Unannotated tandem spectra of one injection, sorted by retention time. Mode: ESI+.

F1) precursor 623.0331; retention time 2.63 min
341.1741/94 351.9578/116 392.4736/98 413.9761/111 418.8637/96 476.0002/149 477.9958/98 540.0048/596 558.0129/140 623.0314/1000

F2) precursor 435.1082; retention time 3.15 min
112.0513/94 127.0886/76 136.0619/1000 137.0654/188 152.0540/161 186.1250/113 216.0842/250 246.0988/87 253.1227/98 375.2325/83

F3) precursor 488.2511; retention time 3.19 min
112.0501/311 136.0610/267 143.1171/1000 171.1134/530 173.0915/245 187.1052/537 286.1405/146 302.1683/172 369.8492/155 400.1964/138

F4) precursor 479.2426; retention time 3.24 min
116.0715/584 127.0882/146 136.0607/203 155.0823/162 251.1107/444 268.1273/192 286.1376/1000 287.1426/248 288.1473/213 383.1893/363

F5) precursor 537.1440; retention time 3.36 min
132.9961/114 205.0155/757 206.0203/142 223.0271/1000 224.0285/141 241.0367/926 355.1015/125 371.0800/791 372.0826/130 389.0889/133

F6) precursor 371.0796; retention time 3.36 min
110.0724/267 120.0781/288 129.1039/256 132.9979/179 143.1191/195 205.0155/1000 223.0251/824 224.0317/229 241.0381/552 242.0397/183

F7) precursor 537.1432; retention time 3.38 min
205.0168/880 206.0208/134 223.0262/1000 224.0289/131 241.0377/579 242.0394/121 355.1034/114 371.0785/569 372.0806/160 389.0895/119

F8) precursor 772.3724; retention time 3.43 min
129.0661/146 183.1546/140 211.1389/206 286.1412/244 358.1950/1000 369.1675/148 602.0295/121 625.3162/125 706.6415/136 772.3701/362

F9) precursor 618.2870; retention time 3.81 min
187.0690/877 189.0815/732 192.0712/515 228.1035/645 255.0573/551 345.2139/587 433.1621/536 539.9977/1000 546.1655/543 575.2440/616

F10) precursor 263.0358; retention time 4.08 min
105.0342/469 120.0220/217 120.0796/154 121.0356/111 138.0323/145 152.0603/364 153.0667/123 168.9956/1000 181.0644/357 182.0699/143

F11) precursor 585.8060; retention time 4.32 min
199.1803/100 203.1005/464 227.1772/153 247.1442/84 300.1541/1000 301.1557/162 330.1751/72 357.2131/81 399.2306/72 496.2352/84

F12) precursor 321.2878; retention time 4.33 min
161.0967/98 172.0765/69 173.0427/71 189.0203/153 207.0303/80 213.0920/70 217.1593/97 223.9939/71 233.1883/1000 234.1920/294

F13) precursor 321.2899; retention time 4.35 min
105.0719/267 107.0856/72 170.0466/115 173.0489/78 189.0216/179 207.0313/128 217.1572/83 225.0421/101 233.1891/1000 234.1895/260

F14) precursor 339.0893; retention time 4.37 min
117.0027/278 145.0324/199 189.0225/924 190.0243/213 207.0317/1000 208.0340/257 225.0417/653 226.0454/251 243.0474/134 322.1762/128

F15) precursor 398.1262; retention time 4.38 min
107.0507/77 169.0916/74 189.0213/1000 190.0249/165 207.0324/873 208.0358/101 225.0415/415 226.0432/111 248.0617/140 266.0638/112

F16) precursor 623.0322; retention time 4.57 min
141.1001/193 274.1389/202 279.1547/196 413.9713/213 477.9893/327 540.0101/619 541.0146/258 558.0233/378 559.0113/210 623.0324/1000

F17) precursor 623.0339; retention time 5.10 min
95.0507/226 102.0695/321 131.0724/230 185.9794/259 212.9181/259 539.9998/825 558.0192/241 616.8969/274 621.0140/241 623.0344/1000

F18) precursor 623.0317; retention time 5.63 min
162.0773/145 282.2767/281 283.2786/178 288.3061/176 337.1079/137 415.9775/137 437.1888/191 456.0027/141 540.0071/295 623.0281/1000

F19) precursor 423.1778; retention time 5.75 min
142.9389/1000 143.9390/133 144.9323/186 145.1813/144 191.1082/182 291.1924/140 305.2283/144 309.1270/133 361.2184/140 409.3936/157

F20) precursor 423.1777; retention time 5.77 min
114.0940/112 119.0896/134 142.9372/1000 144.9359/132 184.8290/109 258.2675/111 285.2390/116 307.1343/139 313.2068/109 331.1330/105

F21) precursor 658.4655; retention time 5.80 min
219.1147/98 244.2615/1000 245.2638/207 259.1499/101 273.0932/106 332.3277/103 356.2279/111 357.1905/104 459.2614/98 592.3038/104

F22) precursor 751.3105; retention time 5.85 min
203.0851/125 229.1076/131 337.1045/202 337.1545/131 337.2348/232 339.1980/127 437.1919/1000 438.1977/504 456.1700/143 589.8156/119

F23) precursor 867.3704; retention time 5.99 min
214.0945/118 312.2490/121 373.2483/140 392.1625/114 434.8147/144 437.1963/128 453.1676/1000 454.1680/504 455.1696/250 605.5485/156

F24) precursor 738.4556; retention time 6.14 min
221.1319/101 243.1108/95 314.1414/115 327.1620/104 332.1537/111 349.2030/106 418.1190/101 437.1947/1000 438.1907/306 468.1263/98

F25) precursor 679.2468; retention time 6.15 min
162.0744/65 184.0702/100 233.1721/74 337.1030/607 338.1064/141 339.2853/87 339.3659/67 365.1357/1000 366.1373/346 546.0908/65

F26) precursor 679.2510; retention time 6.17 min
162.0755/74 177.1169/73 184.0696/119 337.1026/544 338.1047/87 339.0999/81 365.1342/1000 366.1398/173 437.1862/71 495.1727/66

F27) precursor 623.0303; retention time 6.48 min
104.1054/403 274.9392/403 365.1325/476 401.4879/429 478.0000/471 535.3759/372 540.0061/377 541.0058/372 558.0143/1000 623.0321/864

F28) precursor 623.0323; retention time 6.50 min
107.9678/400 151.0720/429 171.0817/488 174.1452/412 283.0139/412 410.9994/465 413.9993/471 475.2122/465 540.0031/1000 623.0295/924

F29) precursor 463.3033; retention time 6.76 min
127.0392/146 222.0257/214 226.2726/137 286.1831/159 292.3024/163 310.3022/137 366.3061/163 385.2843/188 391.3876/148 463.3047/1000

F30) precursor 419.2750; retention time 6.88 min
112.1110/140 119.0905/170 150.0305/147 176.1473/149 185.0804/186 222.1560/168 321.2349/241 351.1848/159 370.2202/163 419.2740/1000

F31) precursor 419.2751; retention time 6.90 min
119.0845/167 142.0984/158 149.0218/191 177.0694/161 184.0784/223 265.1105/193 285.1093/219 393.1826/152 400.2939/165 419.2767/1000

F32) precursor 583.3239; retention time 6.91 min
99.0808/152 147.0795/159 155.0092/1000 184.0749/239 267.2637/218 281.0510/188 286.3088/163 319.2249/172 321.2384/159 341.3048/248

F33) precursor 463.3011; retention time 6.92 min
149.1358/78 173.1331/86 184.0730/146 210.0905/102 232.0867/99 272.9289/77 292.3002/139 351.2119/94 377.0058/87 463.3007/1000

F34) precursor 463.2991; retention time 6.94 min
164.9163/213 168.1202/110 173.1281/174 175.1514/113 184.0714/231 199.0961/110 233.0932/116 310.3197/118 365.1301/111 463.3030/1000

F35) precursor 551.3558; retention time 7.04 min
184.0716/95 270.3152/143 271.3181/69 275.2163/57 301.1390/94 399.3201/70 466.2791/57 477.2373/61 490.2928/63 551.3552/1000

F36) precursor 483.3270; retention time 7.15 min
118.0732/118 155.0072/209 179.0668/98 286.2875/98 310.3105/223 311.3108/105 341.3038/1000 342.3097/410 343.3146/124 480.3307/154

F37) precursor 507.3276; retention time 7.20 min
109.1027/107 165.8903/107 206.0788/107 336.7234/134 341.3170/109 358.7814/107 411.3923/115 445.6670/110 487.3960/129 507.3277/1000

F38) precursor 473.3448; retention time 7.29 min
128.0720/157 129.0886/304 155.1081/155 184.0757/169 219.1795/173 226.2518/162 251.0506/173 252.0501/213 253.0800/166 473.3450/1000

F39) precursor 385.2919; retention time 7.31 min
107.0486/79 107.0877/73 111.0485/86 165.0874/77 184.0717/164 189.1591/86 257.1281/80 324.3211/74 327.1909/74 385.2901/1000

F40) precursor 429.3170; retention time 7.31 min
127.0616/93 144.0767/110 168.0783/171 311.2922/1000 312.2943/330 313.2999/158 324.3196/87 350.2789/104 411.3047/121 429.3171/631

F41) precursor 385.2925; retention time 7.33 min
104.1075/88 177.1143/73 183.0791/81 184.0716/129 226.2547/68 259.1115/75 261.1506/73 286.3109/84 324.3281/133 385.2917/1000

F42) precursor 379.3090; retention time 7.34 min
121.1034/132 129.0502/128 157.0552/138 184.0725/381 262.2537/148 264.2663/193 313.2296/122 324.7826/146 343.2269/203 379.3094/1000

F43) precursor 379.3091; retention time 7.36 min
105.0710/143 125.0023/127 127.1534/119 167.0984/127 176.1393/121 183.0871/123 264.2645/222 276.2657/134 361.7432/149 379.3089/1000

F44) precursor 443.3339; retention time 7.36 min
129.1396/190 166.0932/118 184.0747/125 194.1262/138 264.2738/158 315.1815/125 316.2694/113 321.2061/182 343.2329/109 443.3356/1000

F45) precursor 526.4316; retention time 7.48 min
129.1044/119 133.0847/1000 177.1131/271 184.0707/343 214.9475/126 220.0574/117 283.1750/163 327.1975/161 340.9317/120 443.3579/126

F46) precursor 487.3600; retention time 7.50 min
164.1056/61 179.0721/62 199.0150/71 286.3077/73 291.1854/61 300.2406/71 345.2323/60 356.2070/72 465.2623/65 487.3593/1000

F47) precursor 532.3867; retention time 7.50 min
143.0573/251 152.0657/266 212.1211/281 271.1913/465 272.1891/413 337.2017/266 369.3423/251 489.2951/975 490.2898/565 532.3895/1000

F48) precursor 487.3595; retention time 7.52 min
127.1244/73 135.0830/63 140.1442/78 164.0470/63 166.1132/64 189.0826/60 199.1270/67 225.0760/107 258.1875/62 487.3606/1000

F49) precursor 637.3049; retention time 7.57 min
133.1010/219 184.0693/230 264.2692/281 273.1457/163 279.2110/161 287.3310/172 525.1799/196 573.1192/154 581.2487/1000 582.2407/210

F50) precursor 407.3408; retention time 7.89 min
150.0938/29 184.0736/192 184.1147/26 264.2652/77 265.2716/32 266.2897/28 319.1897/38 337.2048/30 339.2303/26 407.3400/1000

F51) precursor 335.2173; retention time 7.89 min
136.1094/69 152.1040/99 164.1054/50 165.0889/50 189.0415/51 195.0868/115 223.0961/67 224.1268/1000 225.1304/126 319.1949/56

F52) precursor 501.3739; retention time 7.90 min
123.0845/111 130.0977/170 147.1130/119 199.0763/130 209.1205/113 210.0961/114 215.1322/114 231.1396/125 278.2451/111 501.3741/1000

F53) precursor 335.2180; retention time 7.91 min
119.0840/37 131.0086/48 150.0912/69 152.1055/75 178.1210/51 194.0847/61 195.0873/80 224.1268/1000 225.1285/203 255.1365/54

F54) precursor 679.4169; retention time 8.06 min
126.0531/131 159.0269/145 184.0715/290 199.1634/123 282.2721/127 327.6586/118 535.4659/122 581.2367/263 582.2416/147 679.4158/1000

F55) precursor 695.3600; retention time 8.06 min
154.9522/115 184.0719/1000 204.0821/170 258.2802/99 329.1608/103 337.1651/99 349.1214/145 422.2552/96 581.2287/132 582.2355/148

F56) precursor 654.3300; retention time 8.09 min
184.0702/354 267.1223/436 323.1830/1000 379.2931/179 415.1774/472 471.2346/277 527.2952/281 581.2485/554 637.3032/948 638.3022/299

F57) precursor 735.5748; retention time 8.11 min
124.9988/65 184.0723/1000 185.0753/135 186.0749/94 337.2042/59 379.2783/797 380.2836/120 381.2874/97 421.2592/145 679.4150/66

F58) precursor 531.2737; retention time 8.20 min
119.0856/1000 120.0875/259 129.0592/126 132.1031/124 133.0629/163 208.0658/122 209.0763/158 263.1258/124 370.2508/127 529.4123/135

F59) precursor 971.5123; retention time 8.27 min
333.2752/203 335.2183/1000 335.2522/328 337.1004/184 630.6118/221 637.3032/842 638.3146/180 659.2839/837 660.2850/313 661.2893/195

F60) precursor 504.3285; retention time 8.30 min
109.1027/187 236.1264/418 254.1368/248 332.1821/198 390.1923/194 392.2044/340 444.3055/315 445.3047/233 502.3086/211 504.3274/1000

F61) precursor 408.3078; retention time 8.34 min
126.1402/145 171.1208/141 178.1219/154 184.0715/1000 185.0713/145 192.1338/192 250.1775/381 264.2673/886 265.2686/185 339.2336/240

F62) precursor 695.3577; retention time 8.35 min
184.0717/1000 185.0731/140 326.0880/119 335.2141/105 339.2836/166 415.8096/142 418.2534/107 426.3289/102 552.5368/128 693.5496/114

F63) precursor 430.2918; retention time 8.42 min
109.0992/177 138.0495/152 139.8702/144 244.2684/145 246.2048/133 286.3076/159 311.2924/216 318.1640/733 400.3694/138 430.2924/1000

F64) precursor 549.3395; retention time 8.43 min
179.0668/144 197.0649/133 207.0646/159 225.0733/345 377.1927/255 419.2075/153 437.2151/295 489.3167/285 546.3765/186 549.3412/1000

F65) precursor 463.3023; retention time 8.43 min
131.0857/150 166.0773/176 184.0811/147 199.0585/158 233.0872/136 250.1466/156 265.1784/156 351.1805/208 461.3195/292 463.3056/1000

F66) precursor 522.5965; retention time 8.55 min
140.0675/86 147.1133/70 191.0999/103 194.1153/71 228.2003/69 264.1210/120 270.3116/113 298.3216/74 327.2197/77 522.5958/1000

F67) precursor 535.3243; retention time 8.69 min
156.1374/304 181.1559/336 211.0560/336 213.0746/701 238.2662/360 256.2592/495 270.3409/304 280.2620/365 397.3665/790 535.3210/1000

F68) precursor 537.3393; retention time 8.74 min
168.0738/185 213.0732/250 256.2618/310 276.1210/404 397.3674/645 411.3423/201 475.3124/228 535.3242/469 535.3956/205 537.3389/1000

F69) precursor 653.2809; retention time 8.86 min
329.0946/351 397.2778/213 409.0627/297 541.1548/409 542.1606/466 597.2189/1000 598.2218/662 650.3942/270 651.4135/213 653.2806/637

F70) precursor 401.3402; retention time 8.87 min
95.0872/233 109.1036/304 123.1167/251 159.1162/302 165.1589/375 175.1117/467 184.0724/304 225.1586/239 383.3268/385 401.3423/1000

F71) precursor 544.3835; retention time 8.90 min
137.0600/169 167.0703/186 183.0653/395 185.0779/382 207.0642/388 208.0613/165 225.0748/1000 226.0796/151 281.1388/148 297.1748/156

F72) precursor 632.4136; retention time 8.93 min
184.0691/222 251.0912/328 266.1360/247 269.1018/193 280.1590/191 285.2392/286 293.1744/450 571.3620/174 630.4017/257 632.4127/1000

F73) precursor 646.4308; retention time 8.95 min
223.0979/373 241.1082/230 262.1399/323 280.1510/325 568.4127/184 586.4050/636 586.4887/177 587.3995/263 644.4121/768 646.4274/1000

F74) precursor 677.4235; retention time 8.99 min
173.1265/120 184.0714/176 279.0784/135 297.1041/132 505.2714/175 537.5312/138 617.3876/143 618.4112/122 674.4191/127 677.4255/1000

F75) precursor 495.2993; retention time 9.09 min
107.0877/94 121.1013/94 125.0819/95 184.0758/104 254.2427/194 433.3242/140 437.3717/115 492.3988/414 493.4046/232 495.2998/1000

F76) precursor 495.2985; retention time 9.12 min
102.0690/176 109.0999/164 254.2417/149 267.1535/124 272.2583/133 433.3320/159 477.8357/119 492.4029/381 493.4041/383 495.3007/1000

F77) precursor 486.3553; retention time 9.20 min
167.1062/84 211.1262/79 229.1404/80 254.2496/87 261.1025/92 262.1029/183 374.2296/717 374.3062/81 375.2306/126 486.3550/1000

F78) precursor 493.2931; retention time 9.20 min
107.0445/330 202.1313/404 305.1262/367 361.1975/627 364.2546/340 378.2188/324 391.2786/798 490.3751/340 491.3293/1000 491.3866/436

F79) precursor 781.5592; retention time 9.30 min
165.1122/31 184.0722/133 301.1377/49 391.2809/899 392.2835/255 393.2856/56 413.2657/1000 413.3215/24 414.2681/336 415.2724/41

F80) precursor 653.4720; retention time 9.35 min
246.1469/184 256.1295/212 274.1407/655 286.3086/428 292.1521/1000 293.1554/481 310.1632/483 311.1669/273 313.2785/177 334.1596/215

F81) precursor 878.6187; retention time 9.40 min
184.0738/194 265.2715/175 286.3127/208 486.3520/522 518.4936/717 519.5078/282 536.5015/1000 537.5082/227 860.5952/165 861.6101/178

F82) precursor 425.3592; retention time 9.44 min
137.1005/71 137.1307/72 167.1396/73 203.1811/85 210.9962/104 221.1941/72 292.1358/78 293.1424/82 302.2658/77 425.3575/1000

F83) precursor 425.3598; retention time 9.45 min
93.0745/86 100.0905/108 111.0778/87 195.1358/98 216.1264/82 233.1934/86 290.1380/83 363.3141/83 423.3219/93 425.3581/1000

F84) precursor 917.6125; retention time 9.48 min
415.1694/613 471.2397/495 527.2970/1000 528.3047/405 581.2365/427 637.3006/380 638.3058/383 675.3488/277 693.3622/411 731.4163/291

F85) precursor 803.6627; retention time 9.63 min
184.0724/1000 185.0754/83 219.1713/78 415.1729/105 471.2379/67 472.2386/28 527.2998/116 619.2921/28 620.5929/33 803.6720/39

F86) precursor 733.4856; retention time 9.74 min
184.0725/1000 185.0776/31 279.0806/25 339.2888/53 589.5593/33 590.5601/21 591.5578/26 592.5772/24 673.4744/22 733.4858/214

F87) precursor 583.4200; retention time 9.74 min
161.0584/181 179.0697/185 197.0765/157 207.0641/435 225.0751/1000 226.0766/204 264.1211/187 281.1354/158 580.5557/169 581.3918/159

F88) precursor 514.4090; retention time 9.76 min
109.0649/508 137.0599/96 153.0542/50 181.0486/1000 182.0512/178 199.0584/123 200.0594/51 255.1244/79 282.2775/62 283.2806/50

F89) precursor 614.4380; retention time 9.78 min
123.1220/82 221.0469/63 223.0614/126 241.0701/130 255.2133/73 281.0488/86 502.3108/219 503.3174/62 561.5026/73 614.4401/1000

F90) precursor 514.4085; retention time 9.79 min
109.0649/138 110.0704/60 111.1183/48 137.0591/86 153.0534/123 181.0480/1000 182.0558/162 199.0585/129 255.1208/59 397.3634/40

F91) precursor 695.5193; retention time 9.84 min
173.1525/52 264.2716/50 274.1411/62 302.1374/90 303.1386/62 320.1494/1000 321.1499/252 322.1482/47 376.2122/115 394.2196/47

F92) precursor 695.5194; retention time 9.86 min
264.2683/118 274.1419/127 292.1495/67 302.1357/184 320.1481/1000 320.1963/63 321.1525/136 338.1600/67 376.2105/67 640.4561/70

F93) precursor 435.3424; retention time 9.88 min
144.1412/783 146.9929/1000 150.0647/699 186.2262/747 203.1445/952 214.2487/723 223.1410/759 225.1022/759 352.3457/711 433.3278/855

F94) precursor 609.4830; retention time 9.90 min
121.0669/161 177.1246/97 202.1237/98 204.1368/468 205.1411/118 249.1269/101 255.2291/98 276.1230/1000 277.1262/146 294.1324/174

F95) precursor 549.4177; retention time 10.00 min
282.2764/1000 283.2794/252 284.2574/247 487.3738/170 487.4149/213 488.3797/148 489.3922/462 534.5587/136 547.3992/280 549.4125/456

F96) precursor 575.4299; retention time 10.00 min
175.0385/237 515.4044/410 516.4072/343 517.4291/240 534.3878/253 534.4263/440 572.4603/260 573.3914/487 573.4466/296 575.4269/1000

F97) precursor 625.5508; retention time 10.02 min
115.0875/1000 228.9783/208 351.3007/641 352.2888/199 369.3134/440 370.3094/325 387.3230/234 559.2831/189 622.0264/285 623.0377/309

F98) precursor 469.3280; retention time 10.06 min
109.1027/143 124.1115/250 140.9089/114 245.1920/122 350.2328/133 350.3756/196 394.3669/294 466.5346/1000 467.5334/817 469.3251/361

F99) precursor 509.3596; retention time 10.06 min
226.2464/68 244.2580/86 285.1125/133 311.2904/141 374.1587/70 397.2341/213 469.3292/237 470.3272/77 507.3967/72 509.3598/1000

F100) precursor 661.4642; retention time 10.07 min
124.0812/222 171.1389/229 175.0304/229 207.2218/286 284.3029/249 552.3552/340 603.4520/236 658.6261/242 659.4398/276 661.4664/1000

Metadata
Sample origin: Homo sapiens
Mass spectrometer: maXis
Clinical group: cystic fibrosis
Material: cystic fibrosis sputum
Treatment: culture in medium at set pH
Dose: pH 7
Study: WinCF pH Experiment Dec 2015
MassIVE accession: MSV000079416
